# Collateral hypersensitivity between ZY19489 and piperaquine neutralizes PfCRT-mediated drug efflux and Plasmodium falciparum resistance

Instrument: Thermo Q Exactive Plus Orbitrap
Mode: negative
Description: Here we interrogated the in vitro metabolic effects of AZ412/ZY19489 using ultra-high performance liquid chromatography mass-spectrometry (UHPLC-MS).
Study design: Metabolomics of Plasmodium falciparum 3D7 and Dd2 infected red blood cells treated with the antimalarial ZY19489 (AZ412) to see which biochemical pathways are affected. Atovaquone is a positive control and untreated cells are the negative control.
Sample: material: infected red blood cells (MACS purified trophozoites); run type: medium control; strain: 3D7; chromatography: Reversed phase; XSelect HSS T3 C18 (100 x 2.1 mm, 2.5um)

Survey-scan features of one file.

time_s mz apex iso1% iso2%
863 579.798 5.7e4 - -
864 248.998 1.7e5 13 -
864 214.969 1.3e5 - -
864 208.062 5.7e4 - -
864 294.989 5.6e4 - -
864 200.954 4.1e5 - -
864 170.943 2.5e5 - -
864 534.872 1.1e5 - -
864 278.111 6.1e4 - -
865 548.868 1.6e5 - -
865 158.119 1.4e5 - -
865 279.107 1.4e5 - -
865 199.957 9.9e4 - -
865 388.869 7.2e4 - -
866 196.939 4.7e5 - -
866 156.075 3.8e5 8 -
866 112.041 6.1e4 - -
866 174.980 5.8e4 - -
866 200.987 4.0e5 9 5
866 372.904 3.5e5 - -
866 165.020 1.6e5 - -
866 260.151 1.2e5 14 -
866 203.057 1.1e5 - -
866 174.981 8.3e4 - -
866 156.067 7.0e4 - -
867 211.970 2.0e5 - -
868 162.056 4.2e5 9 -
868 190.051 2.6e5 16 -
868 188.036 2.0e5 12 45
868 183.989 1.3e5 - -
869 158.010 3.3e5 6 -
869 358.908 2.7e5 - -
869 112.004 1.3e5 - -
869 185.082 1.1e5 - -
869 200.130 1.0e5 - -
869 160.936 7.0e4 - -
869 357.911 6.9e4 - -
869 246.135 6.0e4 - -
869 171.067 4.2e5 9 -
869 189.077 1.3e5 - -
872 256.961 1.6e5 - -
872 211.098 1.3e5 12 -
872 158.083 3.6e5 8 -
872 161.082 2.9e5 - -
872 165.039 5.5e4 - -
874 340.214 7.3e4 19 -
874 163.966 8.6e4 - -
875 281.123 6.5e4 - -
875 191.980 2.5e5 - -
875 186.041 1.1e5 - -
875 230.031 5.8e4 - -
876 259.098 1.0e5 - -
876 258.102 9.0e4 - -
876 188.098 5.8e4 - -
877 189.094 2.4e5 - -
877 182.046 6.8e4 - -
878 251.112 1.3e5 - -
878 261.096 7.7e4 - -
878 250.116 5.5e4 - -
878 286.240 4.6e5 18 -
878 188.036 1.1e5 19 -
879 144.046 4.2e5 - -
880 199.062 1.1e5 - -
880 215.177 6.0e4 - -
881 288.902 2.7e5 - -
881 114.933 2.3e5 - -
882 356.035 5.3e5 8 17
882 226.883 1.3e5 - -
882 145.051 5.7e4 - -
882 296.137 1.9e5 12 9
882 428.093 9.2e4 - -
882 184.992 8.9e4 - -
882 348.169 8.5e4 - -
882 191.998 5.9e4 - -
882 165.039 5.5e4 - -
883 364.164 1.7e5 17 11
883 309.056 2.9e5 12 -
883 196.977 1.3e5 - -
883 216.067 1.1e5 - -
885 217.004 3.5e5 8 -
885 415.356 2.7e5 24 -
885 158.083 3.7e5 7 -
885 272.115 1.3e5 13 -
885 228.125 1.1e5 - -
885 136.041 9.1e4 - -
885 208.026 7.2e4 - -
886 391.311 1.1e5 - -
887 268.120 5.2e5 15 -
887 157.051 1.1e5 - -
888 211.098 2.3e5 13 -
888 174.961 8.9e4 - -
888 191.093 1.9e5 - -
888 182.989 1.8e5 - -
891 172.992 2.8e5 6 -
891 159.057 1.2e5 - -
892 268.133 1.2e5 - -
892 205.072 9.3e4 - -
893 198.078 3.8e5 10 -
893 232.156 5.5e5 12 -
893 249.016 8.7e4 - -
